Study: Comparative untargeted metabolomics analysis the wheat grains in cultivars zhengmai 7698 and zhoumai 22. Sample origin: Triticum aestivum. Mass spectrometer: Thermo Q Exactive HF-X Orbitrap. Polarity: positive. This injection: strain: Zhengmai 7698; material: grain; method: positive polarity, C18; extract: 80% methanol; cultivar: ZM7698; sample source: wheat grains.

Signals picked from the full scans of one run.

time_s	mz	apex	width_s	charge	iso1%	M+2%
560	313.2730	1.3e7	6	-	-	-
560	280.2919	1.3e7	9	-	-	-
560	292.2626	1.2e7	9	-	-	-
560	280.3538	1.1e7	5	-	-	-
560	263.2537	9.2e6	12	-	-	-
560	349.2415	6.0e6	13	-	-	-
560	628.4976	5.6e6	12	-	-	-
560	263.1582	4.4e6	5	-	-	-
560	746.5672	4.2e6	12	-	-	-
560	488.3633	3.5e6	8	-	-	-
561	128.1071	2.5e7	3	-	-	-
561	280.3497	1.2e7	11	-	-	-
561	203.1797	1.2e7	9	-	-	-
561	718.6227	9.6e6	8	-	-	-
561	107.0858	8.6e6	7	-	-	-
561	247.2333	6.7e6	13	-	-	-
561	438.2202	6.1e6	13	-	-	-
561	302.5687	4.7e6	3	-	-	-
561	150.1359	4.1e6	8	-	-	-
561	579.9981	3.5e6	6	-	-	-
561	280.2869	2.5e7	9	-	-	-
561	302.2072	2.3e7	3	1	20	-
561	196.1697	2.3e7	13	-	-	-
561	280.2340	1.5e7	3	-	-	-
561	280.2293	1.3e7	4	-	-	-
561	280.3022	1.2e7	8	-	-	-
561	263.2202	1.1e7	10	-	-	-
561	177.1638	1.0e7	11	-	-	-
561	407.7761	7.0e6	3	-	-	-
561	336.2213	6.8e6	12	-	-	-
561	368.2085	6.0e6	14	-	-	-
561	131.0855	4.5e6	9	-	-	-
561	571.5058	4.3e6	7	-	-	-
561	123.0805	4.3e6	9	-	-	-
562	119.0857	2.5e7	4	-	-	-
562	123.1169	2.0e7	8	1	15	-
562	179.1795	1.4e7	11	1	17	-
562	303.2690	1.4e7	9	-	-	-
562	185.1730	9.4e6	9	-	-	-
562	303.2222	8.3e6	8	-	-	-
562	239.2203	4.2e6	10	-	-	-
562	217.1955	3.6e6	3	-	-	-
562	133.1012	2.6e7	7	1	13	-
562	189.1638	2.3e7	11	1	20	-
562	121.1013	1.9e7	8	-	-	-
562	1277.9017	1.5e7	5	1	81	58
562	221.6261	1.4e7	7	-	-	-
562	137.1325	1.1e7	11	-	-	-
562	221.2263	1.0e7	10	-	-	-
562	718.1208	8.3e6	7	-	-	-
562	407.2749	7.2e6	6	-	-	-
562	546.9026	4.9e6	3	-	-	-
562	339.2892	4.6e6	4	-	-	-
562	115.0544	4.2e6	10	-	-	-
562	654.2965	4.1e6	2	-	-	-
562	689.2257	3.6e6	3	-	-	-
563	163.1481	2.4e7	12	-	-	-
563	135.1168	2.1e7	10	-	-	-
563	207.1743	1.6e7	12	-	-	-
563	165.1638	1.5e7	11	-	-	-
563	586.3093	1.4e7	6	-	-	-
563	165.1274	1.2e7	11	-	-	-
563	109.0650	1.1e7	10	-	-	-
563	199.1886	1.0e7	11	-	-	-
563	459.2477	9.4e6	6	-	-	-
563	137.0960	7.6e6	12	-	-	-
563	570.5044	7.3e6	9	2	78	-
563	580.2918	5.7e6	7	-	-	-
563	117.0700	4.8e6	13	-	-	-
563	147.1168	2.4e7	12	-	-	-
563	181.1587	1.6e7	11	-	-	-
563	221.6218	1.4e7	10	-	-	-
563	179.1430	1.3e7	11	-	-	-
563	221.1901	1.3e7	12	-	-	-
563	168.1384	1.2e7	12	-	-	-
563	151.1117	1.0e7	11	-	-	-
563	154.1225	9.2e6	13	-	-	-
563	139.1116	8.8e6	11	-	-	-
563	125.0961	6.9e6	11	-	-	-
563	148.1200	5.8e6	7	-	-	-
563	213.2045	5.3e6	9	-	-	-
563	691.0228	5.1e6	11	-	-	-
563	473.2667	4.2e6	3	-	-	-
563	444.3374	3.9e6	11	-	-	-
563	191.1795	3.6e6	4	-	-	-
563	491.2760	3.3e6	4	-	-	-
563	318.2103	1.9e7	10	-	-	-
563	182.1541	1.6e7	12	-	-	-
563	305.2543	1.6e7	13	-	-	-
563	615.4978	1.3e7	17	-	-	-
563	350.2356	1.2e7	12	-	-	-
563	167.1432	1.1e7	11	-	-	-
563	399.3080	1.1e7	17	-	-	-
563	801.5401	1.1e7	21	-	-	-
563	111.0806	6.9e6	12	-	-	-
563	782.5013	6.3e6	13	-	-	-
564	219.2108	1.1e7	12	-	-	-
564	621.2384	6.9e6	5	-	-	-
564	551.3951	6.6e6	13	-	-	-
564	195.1745	5.1e6	11	-	-	-
564	828.4737	4.0e6	13	-	-	-
564	197.1733	3.8e6	14	-	-	-
564	348.2378	2.1e7	13	-	-	-
564	262.2528	1.5e7	11	-	-	-
564	151.1481	8.8e6	11	-	-	-
564	479.2146	6.1e6	7	-	-	-
564	140.1069	5.7e6	10	-	-	-
564	302.5681	5.0e6	2	-	-	-
564	303.1480	4.0e6	2	-	-	-
564	509.2870	3.6e6	5	-	-	-
564	411.3620	2.0e7	12	1	34	-
564	114.0916	1.7e7	12	-	-	-
564	300.2401	6.4e6	12	-	-	-
564	226.2168	4.2e6	3	-	-	-
564	300.9606	4.1e6	5	-	-	-
564	264.2328	4.0e6	5	-	-	-
564	941.5303	3.8e6	12	-	-	-
564	366.2102	3.8e6	4	-	-	-
565	457.2326	1.2e7	6	-	-	-
565	541.3345	7.9e6	6	1	49	-
565	280.1802	7.7e6	13	-	-	-
565	176.1516	5.0e6	11	-	-	-
565	500.1906	4.9e6	13	-	-	-
565	339.2500	2.4e7	6	-	-	-
565	302.1524	1.8e7	11	1	25	-
565	318.2193	1.7e7	16	-	-	-
565	432.2033	1.5e7	13	1	24	-
565	302.1896	1.5e7	8	-	-	-
565	547.5193	1.3e7	4	1	41	-
565	153.1273	8.2e6	12	-	-	-
565	302.3228	8.0e6	4	-	-	-
565	690.0176	7.9e6	13	-	-	-
565	251.2366	4.9e6	4	-	-	-
565	116.9861	2.7e7	6	-	-	-
565	280.2398	2.2e7	13	-	-	-
565	302.3057	1.3e7	4	-	-	-
565	280.2922	1.2e7	2	-	-	-
565	302.3329	7.1e6	5	-	-	-
565	301.9175	6.2e6	13	-	-	-
565	366.2218	5.8e6	14	-	-	-
565	280.3173	5.0e6	4	-	-	-
565	263.2155	4.3e6	7	-	-	-
565	501.1952	4.0e6	4	-	-	-
566	185.0422	3.8e6	13	-	-	-
566	336.1828	3.6e6	3	-	-	-
566	718.5290	1.1e7	18	-	-	-
566	616.5016	6.1e6	13	-	-	-
566	340.2535	5.6e6	4	-	-	-
566	303.6495	3.8e6	3	-	-	-
567	280.2485	2.4e7	4	-	-	-
567	303.2319	1.4e7	5	-	-	-
567	782.5009	9.3e6	8	-	-	-
567	302.3175	7.7e6	5	-	-	-
567	341.2446	4.3e6	3	-	-	-
567	587.4188	3.5e6	8	-	-	-
567	469.3655	7.8e6	11	-	-	-
567	256.0790	4.2e6	12	-	-	-
567	447.3828	3.6e6	6	-	-	-
568	800.5359	2.6e7	21	-	-	-
568	497.2874	3.9e6	6	-	-	-
568	498.9010	3.8e6	5	-	-	-
568	221.6178	5.1e6	9	-	-	-
568	476.3752	4.7e6	3	-	-	-
568	463.3183	4.5e6	7	-	-	-
568	633.4697	4.5e6	3	-	-	-
568	504.3057	3.6e6	6	-	-	-
569	499.1280	1.9e7	6	1	40	29
569	433.3440	1.5e7	9	1	26	-
569	302.2067	1.3e7	3	-	-	-
569	351.2207	1.2e7	6	-	-	-
569	336.7468	1.1e7	3	-	-	-
569	319.1945	9.1e6	6	-	-	-
569	1013.6004	6.8e6	8	1	58	-
569	449.3027	6.8e6	5	-	-	-
569	349.2827	6.6e6	5	-	-	-
569	461.2183	6.6e6	4	-	-	-
569	507.2242	4.2e6	5	-	-	-
569	445.1198	4.2e6	6	-	-	-
569	317.2062	1.5e7	5	-	-	-
569	374.2573	6.9e6	3	2	37	-
569	769.4972	4.9e6	12	1	46	-
569	596.4344	3.6e6	3	-	-	-
569	718.4934	3.4e6	4	-	-	-
570	317.1788	2.6e7	5	1	19	-
570	655.4904	2.3e7	11	1	52	-
570	391.1831	1.6e7	5	1	21	-
570	586.4158	1.3e7	14	-	-	-
570	459.1705	1.2e7	5	1	26	-
570	279.2320	1.2e7	5	-	-	-
570	372.3104	1.2e7	5	1	24	-
570	367.2839	6.5e6	3	-	-	-
570	423.2587	6.1e6	5	-	-	-
570	677.4725	6.0e6	3	1	45	-
570	443.3513	5.8e6	6	-	-	-
570	809.5763	5.8e6	9	-	-	-
570	349.2052	5.6e6	5	-	-	-
570	295.2245	5.4e6	5	-	-	-
570	587.8998	5.2e6	5	2	83	-
570	598.4153	5.2e6	11	-	-	-
570	804.4621	5.2e6	8	-	-	-
570	1104.7571	4.9e6	5	1	106	49
570	363.2868	4.7e6	9	-	-	-
570	587.5484	4.6e6	10	-	-	-
570	221.6250	4.5e6	6	-	-	-
570	671.4553	4.1e6	3	-	-	-
570	521.1406	4.0e6	5	-	-	-
570	791.4806	3.8e6	12	-	-	-
570	529.2056	3.8e6	5	-	-	-
570	299.1894	3.5e6	3	-	-	-
570	467.3497	3.5e6	9	-	-	-
570	301.2138	2.1e7	5	-	-	-
570	465.3338	1.0e7	10	1	40	-
570	469.0812	7.4e6	7	-	-	-
570	378.3331	7.3e6	6	-	-	-
570	393.2407	5.5e6	5	-	-	-
570	385.1655	4.7e6	5	-	-	-
570	804.6388	4.6e6	8	-	-	-
570	273.1798	3.7e6	6	-	-	-
571	135.0326	5.6e6	12	-	-	-
571	427.3159	4.9e6	7	-	-	-
571	331.2149	4.8e6	4	-	-	-
571	747.4897	4.5e6	9	1	55	-
571	804.6206	4.1e6	6	-	-	-
572	808.5724	2.5e7	10	-	-	-
572	760.4863	1.3e7	12	1	42	-
572	405.3338	1.2e7	7	1	29	-
572	474.3786	6.6e6	5	-	-	-
572	183.0629	6.3e6	12	-	-	-
572	613.4070	5.6e6	8	-	-	-
572	689.4955	3.8e6	8	-	-	-
572	597.4123	1.4e7	8	-	-	-
572	181.0383	8.0e6	11	-	-	-
572	300.2898	5.2e6	5	-	-	-
572	294.9390	3.8e6	11	-	-	-
572	172.0944	3.7e6	13	-	-	-
573	322.2714	1.7e7	5	1	17	-
573	745.4775	1.3e7	10	-	-	-
573	778.5349	5.7e6	10	1	45	-
573	133.0025	4.2e6	12	-	-	-
573	812.5415	3.8e6	8	-	-	-
573	881.0665	3.3e6	8	2	84	-
573	502.2901	2.5e7	5	1	25	-
573	480.3081	2.0e7	5	1	23	-
573	766.5355	1.1e7	10	1	45	28
573	781.5546	9.1e6	12	-	-	-
573	875.5557	7.9e6	10	1	34	-
573	524.2723	7.8e6	4	1	35	-
573	820.5241	7.0e6	6	1	42	-
573	806.0584	6.0e6	10	-	-	-
573	629.4749	5.0e6	7	-	-	-
573	963.4854	4.1e6	7	-	-	-
573	1032.5915	3.9e6	7	-	-	-
574	134.9964	6.5e6	13	-	-	-
574	339.2895	4.9e6	19	-	-	-
574	491.2901	4.6e6	8	-	-	-
574	1303.9155	4.1e6	5	1	68	47
574	377.7381	3.9e6	12	-	-	-
574	963.7169	3.6e6	8	-	-	-
574	164.9845	3.3e6	11	-	-	-
575	612.3245	7.5e6	4	-	-	-
575	411.7677	5.2e6	11	-	-	-
575	419.3129	4.9e6	5	-	-	-
575	167.0227	4.8e6	13	-	-	-
575	485.2638	3.9e6	4	-	-	-
575	349.2721	3.3e6	9	-	-	-
575	796.5459	2.4e7	7	1	49	13
575	507.2692	1.0e7	5	-	-	-
575	529.2509	7.0e6	5	1	31	-
576	654.2962	1.6e7	7	1	38	-
576	534.2956	1.1e7	5	-	-	-
576	1299.8839	1.1e7	3	1	57	60
576	1458.9323	1.1e7	3	1	80	37
576	283.6602	9.5e6	3	-	-	-
576	661.4356	6.1e6	5	2	53	-
576	496.2837	5.2e6	6	-	-	-
576	227.1256	5.0e6	27	-	-	-
576	658.4280	4.8e6	8	1	50	-
576	716.2664	4.6e6	7	-	-	-
576	421.3286	4.1e6	6	-	-	-
576	335.2568	3.7e6	8	-	-	-
576	403.2819	3.4e6	6	-	-	-
576	1013.6535	2.1e7	4	1	55	19
576	515.3131	2.0e7	4	2	65	-
576	276.6520	1.2e7	4	2	31	-
576	1081.6409	7.3e6	3	1	48	-
576	437.2047	6.4e6	6	-	-	-
576	124.9998	4.8e6	9	-	-	-
576	1211.8548	3.6e6	3	-	-	-
576	765.9874	3.3e6	3	2	125	-
577	478.3289	1.9e7	6	1	34	-
577	104.1073	1.8e7	4	-	-	-
577	602.2737	1.3e7	6	1	27	-
577	722.2838	1.3e7	8	1	29	-
577	526.3041	8.3e6	5	2	91	-
577	557.5013	8.2e6	5	-	-	-
577	790.2706	6.2e6	8	-	-	-
577	564.3146	3.9e6	8	-	-	-
577	858.2580	3.9e6	3	-	-	-
577	401.2660	2.5e7	4	1	25	-
577	402.2974	6.8e6	6	-	-	-
577	1255.9154	5.4e6	4	-	-	-
577	658.9291	4.0e6	6	-	-	-
577	1253.9010	3.4e6	3	-	-	-
578	522.9031	9.8e6	3	2	80	-
578	536.5238	5.2e6	5	-	-	-
579	257.2536	2.2e7	4	-	-	-
579	402.8649	1.8e7	4	2	48	-
579	256.0079	9.4e6	5	-	-	-
579	737.9526	5.5e6	8	2	112	-
579	633.4541	3.7e6	6	-	-	-
579	346.2330	2.1e7	7	-	-	-
579	221.6196	1.5e7	5	-	-	-
579	395.7767	1.2e7	4	-	-	-
579	257.3601	1.1e7	4	-	-	-
579	255.1733	1.0e7	3	-	-	-
579	288.2892	1.0e7	7	-	-	-
579	297.2900	8.2e6	3	-	-	-
579	254.2482	7.1e6	4	-	-	-
579	617.9150	6.5e6	7	2	76	-
579	326.2363	5.8e6	5	-	-	-
579	538.8916	4.2e6	5	-	-	-
580	530.4930	1.3e7	3	2	99	-
580	275.2375	1.2e7	4	2	46	-
580	356.2645	8.8e6	6	-	-	-
580	294.2197	6.7e6	7	-	-	-
580	300.9631	6.0e6	7	-	-	-
580	850.7285	5.0e6	2	-	-	-
580	262.2716	5.0e6	5	-	-	-
580	319.2719	4.8e6	7	-	-	-
580	186.1855	4.5e6	5	-	-	-
580	579.4944	4.2e6	3	-	-	-
580	172.1698	4.0e6	4	-	-	-
580	538.3903	3.9e6	5	-	-	-
580	775.5671	1.6e7	15	1	39	-
580	408.2032	1.1e7	7	-	-	-
580	301.0753	4.7e6	15	-	-	-
580	358.2262	7.1e6	7	-	-	-
580	497.3648	4.7e6	3	-	-	-
580	274.2741	4.6e6	5	-	-	-
580	440.3752	3.7e6	3	-	-	-
580	363.2870	3.5e6	8	-	-	-
581	340.3576	1.2e7	8	-	-	-
581	388.2907	9.4e6	8	-	-	-
581	432.7852	4.6e6	4	-	-	-
581	1196.8748	4.5e6	7	1	70	-
581	589.4282	4.1e6	11	-	-	-
581	481.3292	3.6e6	10	-	-	-
581	376.3185	8.0e6	5	-	-	-
581	790.5581	5.4e6	17	-	-	-
581	495.3078	4.6e6	5	-	-	-
582	278.1580	9.5e6	4	-	-	-
582	221.6234	7.0e6	6	-	-	-
582	812.6150	4.1e6	22	-	-	-
582	674.4393	4.0e6	5	-	-	-
582	347.2360	3.6e6	6	-	-	-
582	172.0945	3.4e6	8	-	-	-
582	608.5222	1.5e7	5	1	39	-
582	278.2170	1.3e7	7	-	-	-
582	427.3031	1.3e7	7	-	-	-
582	256.3349	1.2e7	2	-	-	-
582	323.1958	1.0e7	5	1	26	-
582	476.1905	4.0e6	8	-	-	-
582	256.4760	3.9e6	3	-	-	-
582	279.2308	1.3e7	8	-	-	-
582	362.3389	7.9e6	10	-	-	-
582	782.4836	7.9e6	8	1	41	-
582	301.2143	5.0e6	5	-	-	-
582	227.1155	4.8e6	26	-	-	-
583	959.6490	9.0e6	8	1	37	-
583	782.4582	4.1e6	5	-	-	-
583	881.5697	4.1e6	6	-	-	-
583	335.2576	3.6e6	9	-	-	-
584	744.5534	2.4e7	23	1	47	-
584	107.0643	2.1e7	6	-	-	-
584	1031.5877	1.0e7	10	1	59	-
584	782.5003	5.0e6	7	-	-	-
584	761.5547	3.4e6	21	1	75	-
584	243.1107	3.4e6	8	-	-	-
584	158.9641	1.2e7	8	-	-	-
584	430.9136	8.8e6	19	-	-	-
584	413.3236	8.4e6	9	-	-	-
584	465.3341	4.6e6	5	-	-	-
585	759.5724	2.0e7	25	-	-	-
585	958.6456	1.4e7	8	-	-	-
585	107.1782	1.0e7	8	-	-	-
585	342.1157	6.7e6	8	-	-	-
585	979.5752	5.4e6	8	1	68	33
585	215.1254	5.2e6	5	-	-	-
585	521.3444	3.8e6	7	-	-	-
585	960.5935	3.6e6	6	1	88	-
585	573.1466	3.5e6	8	-	-	-
585	325.2714	3.4e6	7	-	-	-
585	107.0651	2.5e7	6	-	-	-
585	872.5381	2.4e7	7	1	53	-
585	107.0667	1.9e7	5	-	-	-
585	107.1758	1.3e7	8	-	-	-
585	259.2453	8.5e6	26	-	-	-
585	181.0383	7.2e6	6	-	-	-
585	817.5426	5.9e6	6	1	56	-
585	167.0228	4.8e6	7	-	-	-
